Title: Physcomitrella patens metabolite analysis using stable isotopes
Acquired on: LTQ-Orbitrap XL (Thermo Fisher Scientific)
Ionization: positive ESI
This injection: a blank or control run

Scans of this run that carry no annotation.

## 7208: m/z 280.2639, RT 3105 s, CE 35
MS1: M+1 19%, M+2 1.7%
strong (>30%): 245.2929 263.2191
medium (5-30%): 246.2614 264.2210
weak (<5%): 165.2110 179.1473 184.1014

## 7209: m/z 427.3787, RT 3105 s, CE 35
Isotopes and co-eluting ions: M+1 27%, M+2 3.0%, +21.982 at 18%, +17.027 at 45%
strong (>30%): 185.0864 202.9775 296.8372 314.9700

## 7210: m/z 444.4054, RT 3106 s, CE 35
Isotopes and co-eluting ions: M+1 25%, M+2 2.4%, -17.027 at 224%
strong (>30%): 427.0520
medium (5-30%): 381.3130 395.0074 399.0730 426.3006

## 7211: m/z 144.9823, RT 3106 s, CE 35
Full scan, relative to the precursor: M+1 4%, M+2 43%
strong (>30%): 103.8738

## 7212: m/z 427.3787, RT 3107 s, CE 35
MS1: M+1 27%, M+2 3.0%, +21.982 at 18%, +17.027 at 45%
strong (>30%): 185.0751 186.0853 202.9503 297.9265 315.0469 316.0970
medium (5-30%): 204.0953 296.8704 341.0881 397.0363 410.0261 411.0547
weak (<5%): 365.0735

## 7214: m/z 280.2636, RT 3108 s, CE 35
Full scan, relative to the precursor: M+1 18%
strong (>30%): 245.2437 263.2111
medium (5-30%): 264.2700
weak (<5%): 149.0774

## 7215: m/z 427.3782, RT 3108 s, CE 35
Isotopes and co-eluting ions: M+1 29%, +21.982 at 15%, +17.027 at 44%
strong (>30%): 185.0512 296.8789 315.1871
medium (5-30%): 203.0035

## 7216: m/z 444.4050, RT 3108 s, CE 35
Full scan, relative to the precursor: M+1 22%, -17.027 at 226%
strong (>30%): 426.4407 427.0942
medium (5-30%): 381.0772 395.1293 399.0591 408.4480 409.1362 413.1117
weak (<5%): 377.0864 398.2527

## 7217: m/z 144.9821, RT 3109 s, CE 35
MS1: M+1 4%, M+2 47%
strong (>30%): 103.8931

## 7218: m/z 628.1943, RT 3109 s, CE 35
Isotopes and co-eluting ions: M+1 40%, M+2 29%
strong (>30%): 223.1980 354.9965 371.0947 444.9409 592.6418 609.2504 610.2208
medium (5-30%): 207.0317 370.3008 374.3284 375.0998 393.0414 591.7539 611.1735

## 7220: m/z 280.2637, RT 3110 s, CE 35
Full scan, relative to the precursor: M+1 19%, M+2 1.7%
strong (>30%): 245.2714 263.1761
medium (5-30%): 264.2641
weak (<5%): 149.1172 170.2039 179.1889 184.2201 265.2072

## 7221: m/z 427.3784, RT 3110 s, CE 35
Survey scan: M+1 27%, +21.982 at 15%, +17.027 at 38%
strong (>30%): 185.1124 202.9331 296.9677 314.9720

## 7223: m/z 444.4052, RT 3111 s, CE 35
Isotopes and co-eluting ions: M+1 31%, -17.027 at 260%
strong (>30%): 426.4593 427.2072
medium (5-30%): 381.3185 398.7840 412.8661 423.4810
weak (<5%): 395.1561

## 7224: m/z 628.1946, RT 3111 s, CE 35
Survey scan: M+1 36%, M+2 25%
strong (>30%): 355.0382 371.0145 444.9485 592.8851 609.9605 610.9563
medium (5-30%): 207.0772 223.0375 373.0378 375.2466 547.3514 564.0158 591.9078 608.9804

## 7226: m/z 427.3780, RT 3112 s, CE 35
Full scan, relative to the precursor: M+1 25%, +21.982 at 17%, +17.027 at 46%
strong (>30%): 185.0991 296.8747 315.0593
medium (5-30%): 186.1847 203.0100 316.1248
weak (<5%): 408.1928

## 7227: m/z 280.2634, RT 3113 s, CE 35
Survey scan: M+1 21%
strong (>30%): 245.2751 263.2081
medium (5-30%): 265.1236

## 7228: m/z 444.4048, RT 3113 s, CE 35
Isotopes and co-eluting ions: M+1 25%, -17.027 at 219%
strong (>30%): 426.9902
medium (5-30%): 367.2657 423.6579
weak (<5%): 363.1864 381.1416 395.1730 399.3454 412.8960

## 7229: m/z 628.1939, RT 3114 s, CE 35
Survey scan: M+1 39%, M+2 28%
strong (>30%): 223.1293 355.1069 370.9932 445.1408 592.6335 610.0877
medium (5-30%): 374.3904 375.3116 428.7576 444.4733 567.5065 582.4102 608.9258 611.2602

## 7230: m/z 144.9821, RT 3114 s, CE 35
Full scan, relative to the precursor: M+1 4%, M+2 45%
strong (>30%): 103.8959

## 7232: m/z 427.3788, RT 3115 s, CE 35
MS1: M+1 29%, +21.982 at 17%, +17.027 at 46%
strong (>30%): 185.1230 202.9376 296.9772 315.0432
medium (5-30%): 296.3576 409.0879
weak (<5%): 315.9743

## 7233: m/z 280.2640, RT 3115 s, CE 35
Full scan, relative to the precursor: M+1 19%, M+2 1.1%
strong (>30%): 245.2122 263.2531
medium (5-30%): 265.1592

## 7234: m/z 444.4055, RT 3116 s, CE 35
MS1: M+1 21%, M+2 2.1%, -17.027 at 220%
strong (>30%): 427.1685
medium (5-30%): 317.2838 381.0299 395.1066 398.9622 426.4256
weak (<5%): 367.0925

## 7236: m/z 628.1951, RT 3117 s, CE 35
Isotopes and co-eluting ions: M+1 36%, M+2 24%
strong (>30%): 223.1606 355.2597 370.9647 445.1325 592.4370 610.0983
medium (5-30%): 207.1692 375.3693 393.1291 569.3061 578.3573 582.3038 609.0556 610.8558

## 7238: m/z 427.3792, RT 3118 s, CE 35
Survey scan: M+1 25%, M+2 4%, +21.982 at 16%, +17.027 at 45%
strong (>30%): 185.0531 202.9480 296.8717 315.0445
medium (5-30%): 295.9881 409.1546
weak (<5%): 316.0438

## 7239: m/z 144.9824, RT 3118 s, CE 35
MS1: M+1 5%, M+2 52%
strong (>30%): 103.9240

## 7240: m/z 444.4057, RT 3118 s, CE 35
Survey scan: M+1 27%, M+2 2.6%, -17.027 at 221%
strong (>30%): 427.1254
medium (5-30%): 191.1687 381.1213 395.0429 398.7367 399.3828 408.2776 409.1334 412.8843 424.1957 426.4393
weak (<5%): 384.3529

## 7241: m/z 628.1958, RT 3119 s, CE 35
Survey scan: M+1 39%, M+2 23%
strong (>30%): 223.1160 355.1681 371.0891 444.9763
medium (5-30%): 207.0210 373.0833 375.1616 415.3276 565.2579 571.3465 592.5408 609.4098 610.2409 610.8655

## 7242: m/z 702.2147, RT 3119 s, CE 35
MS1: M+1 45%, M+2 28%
strong (>30%): 371.0809 429.0440 445.1067 666.4113
medium (5-30%): 223.1053 281.1432 297.0300 355.1152 444.4476 518.9395 638.7831 643.6712 683.2864 684.3300

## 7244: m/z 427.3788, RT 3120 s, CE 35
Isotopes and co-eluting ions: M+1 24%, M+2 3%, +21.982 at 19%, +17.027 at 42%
strong (>30%): 185.0888 203.0178 296.8734 314.9725
medium (5-30%): 186.1051 296.1615 316.1351 409.2571

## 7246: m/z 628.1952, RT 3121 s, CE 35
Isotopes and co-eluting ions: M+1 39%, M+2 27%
strong (>30%): 223.1083 355.1852 371.0439 445.0931 592.0613 592.8693 609.5024
medium (5-30%): 207.0842 297.0319 375.2880 571.1501 582.5359 610.5588 611.4301

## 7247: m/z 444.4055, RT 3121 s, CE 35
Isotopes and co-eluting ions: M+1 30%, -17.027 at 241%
strong (>30%): 426.9496
medium (5-30%): 363.2275 381.1000 394.8135 398.7065 399.4679 409.0254 413.1035 423.3343
weak (<5%): 292.9840

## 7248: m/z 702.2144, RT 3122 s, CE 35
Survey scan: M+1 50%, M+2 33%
strong (>30%): 371.0388 429.0864 444.8474 666.1185 666.8348
medium (5-30%): 223.1826 281.1427 355.1912 503.1010 518.7975 643.4639 683.3060 684.3439 685.1766

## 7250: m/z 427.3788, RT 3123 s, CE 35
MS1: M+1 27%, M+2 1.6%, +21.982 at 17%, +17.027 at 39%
strong (>30%): 185.0965 296.8069 315.0036
medium (5-30%): 202.9981 316.0084 409.0800
weak (<5%): 408.2415

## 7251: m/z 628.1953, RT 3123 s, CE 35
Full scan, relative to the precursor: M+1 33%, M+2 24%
strong (>30%): 355.2584 370.9310 444.9443 592.6571
medium (5-30%): 223.1250 374.2283 375.3751 392.9489 447.0079 564.1721 571.2424 608.9197 609.7436 610.9705

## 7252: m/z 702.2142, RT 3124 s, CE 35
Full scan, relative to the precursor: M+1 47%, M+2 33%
strong (>30%): 355.0272 370.8503 428.8871 445.0267 666.1550 666.9067
medium (5-30%): 223.1331 267.1292 281.0385 341.1547 503.2145 518.9863 682.8883 683.6984

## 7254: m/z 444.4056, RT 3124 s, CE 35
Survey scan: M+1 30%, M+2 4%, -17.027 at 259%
strong (>30%): 426.3651 427.1588
medium (5-30%): 254.9681 292.9741 363.0938 367.3072 369.1504 381.1511 395.1867 398.3927 399.2511 408.8008 413.2515 423.5093

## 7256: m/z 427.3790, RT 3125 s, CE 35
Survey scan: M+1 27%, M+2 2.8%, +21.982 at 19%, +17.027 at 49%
strong (>30%): 185.1139 203.0067 296.8376 315.0128
medium (5-30%): 186.2106 316.1477 408.3701 409.1317
weak (<5%): 296.0964

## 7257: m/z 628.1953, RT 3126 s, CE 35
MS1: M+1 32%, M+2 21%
strong (>30%): 207.0853 223.0957 355.1212 371.0204 375.1660 444.9405 592.7104 609.3925 610.3775
medium (5-30%): 565.1417 571.3068 578.8970 591.4856 611.3956

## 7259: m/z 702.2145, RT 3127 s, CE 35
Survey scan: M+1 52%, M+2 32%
strong (>30%): 371.0276 429.0179 444.9672 666.0526 666.6855 683.3409
medium (5-30%): 223.1902 267.1093 280.9052 297.0102 341.0129 355.1569 439.3414 684.3093

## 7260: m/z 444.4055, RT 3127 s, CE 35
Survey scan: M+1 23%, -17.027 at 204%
strong (>30%): 426.1382 427.0761
medium (5-30%): 363.0883 380.0884 381.0909 395.1150 399.1466 409.2324 423.8693 432.0706
weak (<5%): 251.2970 255.0640 413.2041 427.8215

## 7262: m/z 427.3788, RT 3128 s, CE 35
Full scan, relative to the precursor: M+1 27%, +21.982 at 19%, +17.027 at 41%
strong (>30%): 185.0694 296.9011 315.0036
medium (5-30%): 186.1196 203.0116 296.0839 316.0917 408.2912 409.1745

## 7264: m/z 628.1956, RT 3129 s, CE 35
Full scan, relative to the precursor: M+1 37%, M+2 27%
strong (>30%): 355.0811 371.0389 610.3468
medium (5-30%): 207.0135 223.1379 374.2842 375.2318 376.2966 444.8793 565.2709 571.5405 592.1550 592.9009 609.5500

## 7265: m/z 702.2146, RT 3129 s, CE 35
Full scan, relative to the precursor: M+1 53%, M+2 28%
strong (>30%): 370.9957 429.0244 444.8947 666.5605
medium (5-30%): 267.1871 281.1285 296.9535 341.0911 355.1353 503.0922 665.7153 683.1611 683.9983 684.8893

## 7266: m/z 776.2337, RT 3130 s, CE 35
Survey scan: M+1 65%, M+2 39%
strong (>30%): 281.0701 370.9190 429.0786 444.9092 502.2823 502.9074 518.8303 739.7407 740.6798 757.0080 759.3564
medium (5-30%): 250.9481 341.1134 354.9989

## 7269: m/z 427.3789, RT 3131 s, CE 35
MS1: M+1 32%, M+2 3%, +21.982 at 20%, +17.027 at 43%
strong (>30%): 185.1007 203.0449 297.0125 315.0315
medium (5-30%): 296.1696 409.2256
weak (<5%): 295.2942

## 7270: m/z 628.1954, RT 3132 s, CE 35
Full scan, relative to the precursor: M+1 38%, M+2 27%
strong (>30%): 223.1523 355.1357 370.9108 444.9433 592.5898 609.7512
medium (5-30%): 207.1442 373.6856 375.4161 564.3932 571.0036 579.1946 582.6890 610.4731

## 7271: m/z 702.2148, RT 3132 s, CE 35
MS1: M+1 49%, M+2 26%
strong (>30%): 355.1165 370.8379 429.0522 444.9194 666.3750 683.4553
medium (5-30%): 248.9216 267.1537 281.1165 296.8890 341.1689 503.1567 684.3035 685.2191

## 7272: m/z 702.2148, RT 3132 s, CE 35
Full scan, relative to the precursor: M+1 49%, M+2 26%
strong (>30%): 354.9658 355.9849 371.1261 371.9882 429.1047 430.0495 445.3989 446.0493 503.1743 643.4528 667.1738 667.8207 684.3409 685.2222

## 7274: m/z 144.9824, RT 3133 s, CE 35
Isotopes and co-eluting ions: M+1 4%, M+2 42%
strong (>30%): 103.9117

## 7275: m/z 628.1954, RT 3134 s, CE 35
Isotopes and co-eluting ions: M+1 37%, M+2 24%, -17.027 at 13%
strong (>30%): 207.1426 223.2037 355.0327 371.0209 374.4554 375.2164 444.9340 592.7585 609.9681
medium (5-30%): 415.2729 546.9883 571.5311 609.2640 611.0873

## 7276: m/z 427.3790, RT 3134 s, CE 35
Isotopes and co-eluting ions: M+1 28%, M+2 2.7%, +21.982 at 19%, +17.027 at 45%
strong (>30%): 185.1469 202.9771 296.8214 315.0580
medium (5-30%): 409.2539
weak (<5%): 381.3449

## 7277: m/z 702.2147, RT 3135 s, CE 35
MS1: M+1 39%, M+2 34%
strong (>30%): 370.9901 429.0068 444.9697 666.7095
medium (5-30%): 223.0558 297.0464 341.2413 355.1925 518.9538 643.2875 655.7062 665.8514 683.3474 684.2208

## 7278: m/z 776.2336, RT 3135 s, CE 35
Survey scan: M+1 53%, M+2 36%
strong (>30%): 281.1415 355.2118 371.1525 428.9650 502.9230 740.5825 758.2531 759.5872
medium (5-30%): 296.9085 341.0934 444.8939 717.4185 729.9263 739.4968

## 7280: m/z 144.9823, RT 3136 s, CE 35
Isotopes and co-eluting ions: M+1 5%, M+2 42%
strong (>30%): 103.9022

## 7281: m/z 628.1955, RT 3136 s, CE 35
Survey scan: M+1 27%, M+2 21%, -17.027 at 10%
strong (>30%): 355.1014 370.9823 445.1703
medium (5-30%): 223.0660 374.9119 392.8666 449.3849 564.3431 564.9924 582.4120 592.2475 593.0701 609.5165 610.4987

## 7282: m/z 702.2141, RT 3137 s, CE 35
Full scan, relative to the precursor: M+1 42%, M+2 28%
strong (>30%): 355.0400 371.0045 429.0147 445.0222 666.7097
medium (5-30%): 223.1974 266.9700 281.1522 296.9429 340.9924 665.7573 682.9518 683.7687 685.4400

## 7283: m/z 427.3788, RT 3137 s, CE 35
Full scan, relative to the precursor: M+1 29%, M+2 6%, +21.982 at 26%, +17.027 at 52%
strong (>30%): 185.1212 203.0745 315.1110
medium (5-30%): 296.3695 297.0268 409.2563

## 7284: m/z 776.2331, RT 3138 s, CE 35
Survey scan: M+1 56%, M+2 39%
strong (>30%): 281.0967 370.7334 428.9883 444.9458 502.7634 739.6684 740.6644 757.7612 759.4219
medium (5-30%): 249.2172 341.2289 354.9588 518.8461 521.6440

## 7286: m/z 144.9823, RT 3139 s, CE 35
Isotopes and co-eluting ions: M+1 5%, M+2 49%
strong (>30%): 103.9269

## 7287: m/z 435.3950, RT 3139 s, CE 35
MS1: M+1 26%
strong (>30%): 154.1111 171.1784 418.3941
medium (5-30%): 417.2636
weak (<5%): 400.3938

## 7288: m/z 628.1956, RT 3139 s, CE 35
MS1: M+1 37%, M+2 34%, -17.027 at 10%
strong (>30%): 370.9441 592.7790 610.5156
medium (5-30%): 207.1471 223.0929 281.2133 355.0372 374.1272 375.3766 391.8194 444.7608 571.4026 591.8060 609.6315

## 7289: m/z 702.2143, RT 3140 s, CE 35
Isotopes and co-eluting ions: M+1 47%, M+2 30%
strong (>30%): 281.0654 355.2435 370.9329 429.0239 444.9728 666.5681
medium (5-30%): 266.9982 296.9802 341.0404 655.5866 665.4155 683.1634 684.1262 685.2388

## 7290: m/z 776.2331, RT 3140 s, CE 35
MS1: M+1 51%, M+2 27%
strong (>30%): 281.0551 355.1537 371.1287 502.8403 740.4047
medium (5-30%): 341.1014 428.7502 429.3515 444.9273 518.8338 715.9367 729.4630 757.1011 757.8013

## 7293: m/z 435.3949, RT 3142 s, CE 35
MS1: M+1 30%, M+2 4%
strong (>30%): 154.1026 171.1589 417.7515 418.4598
medium (5-30%): 400.4300

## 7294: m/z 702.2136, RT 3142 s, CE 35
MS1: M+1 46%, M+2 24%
strong (>30%): 370.9878 429.0395 445.0804 666.0295 666.6608 683.8963
medium (5-30%): 223.0168 281.0666 296.8812 340.9123 355.0959 444.4713 683.0338 684.9828

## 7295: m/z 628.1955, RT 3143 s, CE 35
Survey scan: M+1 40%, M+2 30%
strong (>30%): 355.2155 370.9791 592.6617 610.2038
medium (5-30%): 207.1952 223.1634 374.2119 375.2586 445.0172 461.2387 546.3519 571.2974 582.3713 609.4034

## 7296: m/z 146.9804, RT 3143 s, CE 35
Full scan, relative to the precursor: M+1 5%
strong (>30%): 106.0036
medium (5-30%): 105.2903
weak (<5%): 119.1033

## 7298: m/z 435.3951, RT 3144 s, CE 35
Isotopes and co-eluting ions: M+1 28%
strong (>30%): 154.1454 171.1715 418.4370
medium (5-30%): 155.1995 417.3293 419.4079

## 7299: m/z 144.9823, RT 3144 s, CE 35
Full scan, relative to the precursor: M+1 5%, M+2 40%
strong (>30%): 103.9047

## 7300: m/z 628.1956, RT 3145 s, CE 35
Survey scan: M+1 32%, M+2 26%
strong (>30%): 223.1937 355.1114 371.0719 592.7570 611.0502
medium (5-30%): 207.1734 444.9164 564.3932 565.3021 567.5494 571.0930 582.4201 609.3316 610.2380

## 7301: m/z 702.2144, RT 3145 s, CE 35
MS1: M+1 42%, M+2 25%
strong (>30%): 371.0121 429.0665 444.8391 665.8727 666.8397 683.3754
medium (5-30%): 207.1331 223.1157 281.0646 341.2003 355.1483 503.0490 643.6915 684.2079

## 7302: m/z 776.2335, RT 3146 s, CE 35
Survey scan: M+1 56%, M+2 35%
strong (>30%): 281.2145 355.0743 370.9858 445.1025 502.8809 739.4464 740.4073
medium (5-30%): 267.1207 341.1579 429.0942 519.0861 545.5144 759.1302 759.8584

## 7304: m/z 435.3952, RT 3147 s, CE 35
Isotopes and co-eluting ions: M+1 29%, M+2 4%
strong (>30%): 154.0616 171.1537 418.3940
medium (5-30%): 417.3390 419.3485

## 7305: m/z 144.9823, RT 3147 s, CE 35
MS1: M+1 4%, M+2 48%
strong (>30%): 103.9213

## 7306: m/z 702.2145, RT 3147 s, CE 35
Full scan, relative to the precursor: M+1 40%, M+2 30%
strong (>30%): 370.9310 428.9850 444.9252 666.7202 684.4136
medium (5-30%): 267.0592 281.2007 325.1974 341.1382 354.9919 655.7690 665.8852 683.4507 685.2635

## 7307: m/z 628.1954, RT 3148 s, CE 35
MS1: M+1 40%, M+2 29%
strong (>30%): 355.1131 370.9697 445.0591 571.3292 592.7323
medium (5-30%): 207.0459 223.0237 375.3724 519.2420 564.6890 582.5423 592.1218 609.3393 610.2945

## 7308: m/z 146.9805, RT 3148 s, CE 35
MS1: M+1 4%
strong (>30%): 105.9277
medium (5-30%): 119.1615

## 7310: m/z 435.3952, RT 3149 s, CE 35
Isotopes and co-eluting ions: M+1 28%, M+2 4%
strong (>30%): 154.1768 171.1813 418.4499
medium (5-30%): 417.3180
weak (<5%): 416.6857

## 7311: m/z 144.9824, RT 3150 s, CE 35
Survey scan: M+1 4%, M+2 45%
strong (>30%): 103.9107

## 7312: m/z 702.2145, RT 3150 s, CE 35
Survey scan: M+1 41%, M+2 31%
strong (>30%): 355.0834 371.0618 428.9887 444.8781 666.0949 666.7978 683.4893
medium (5-30%): 267.1276 281.0712 341.1895 503.0284 613.3654 650.6284 684.3515

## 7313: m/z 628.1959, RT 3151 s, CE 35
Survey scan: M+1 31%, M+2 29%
strong (>30%): 223.1429 355.1305 371.0263 444.8936 564.6288 571.2119 592.6796 609.7238
medium (5-30%): 207.0605 374.1907 375.1637 582.0225 610.4329 611.2217

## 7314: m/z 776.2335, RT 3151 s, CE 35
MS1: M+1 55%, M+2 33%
strong (>30%): 281.0596 341.1096 355.1351 371.0075 388.8749 429.1744 444.7829 502.4997 503.1241 518.8386 740.1579 740.7911 759.5649
medium (5-30%): 521.3964

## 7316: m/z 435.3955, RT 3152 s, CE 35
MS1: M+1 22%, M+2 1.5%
strong (>30%): 154.1126 171.1028 418.4256
medium (5-30%): 172.1421 398.9176 400.1445 416.4730 417.2856 419.4984
weak (<5%): 389.3352 393.9284

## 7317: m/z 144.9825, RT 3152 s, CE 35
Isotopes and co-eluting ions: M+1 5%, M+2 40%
strong (>30%): 103.9513

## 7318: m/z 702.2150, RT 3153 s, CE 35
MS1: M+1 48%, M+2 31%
strong (>30%): 355.0912 371.0390 429.0693 444.9607 666.5197
medium (5-30%): 267.1818 281.0576 297.0421 643.6269 650.1880 665.6505 682.3115 683.4719 684.5789

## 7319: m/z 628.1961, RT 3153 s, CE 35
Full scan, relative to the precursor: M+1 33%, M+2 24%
strong (>30%): 223.1954 355.1798 371.0574 444.9626 592.5721 609.9141 610.7441
medium (5-30%): 207.1731 375.4270 564.1370 565.4612 571.4323 583.3658 609.1159

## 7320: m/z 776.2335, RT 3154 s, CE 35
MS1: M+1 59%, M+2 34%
strong (>30%): 281.1926 370.9257 429.0199 445.0853 502.9097 739.9072 740.5745
medium (5-30%): 341.1937 518.6232 604.6061 715.5856 717.5734 757.5715 759.2515

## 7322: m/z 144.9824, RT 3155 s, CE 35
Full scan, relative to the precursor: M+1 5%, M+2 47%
strong (>30%): 103.8989

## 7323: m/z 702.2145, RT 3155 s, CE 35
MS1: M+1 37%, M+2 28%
strong (>30%): 355.1490 370.8891 429.0364 444.8108 665.6506 666.6765 683.5147
medium (5-30%): 223.0251 267.1345 281.1699 296.9657 341.0294 643.6639 684.3848

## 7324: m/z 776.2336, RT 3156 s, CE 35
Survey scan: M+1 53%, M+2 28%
strong (>30%): 281.0731 371.0372 428.8591 502.9675 518.8370 715.4728 740.4632
medium (5-30%): 267.1065 340.9993 355.0380 730.7314 739.4885 757.8304 758.7327

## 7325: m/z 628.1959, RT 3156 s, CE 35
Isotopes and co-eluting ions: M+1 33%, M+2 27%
strong (>30%): 223.1758 370.9280 444.8433 592.5292
medium (5-30%): 207.0607 354.9886 375.2339 429.1888 563.9948 565.1660 582.2162 608.8754 609.8489 610.6194
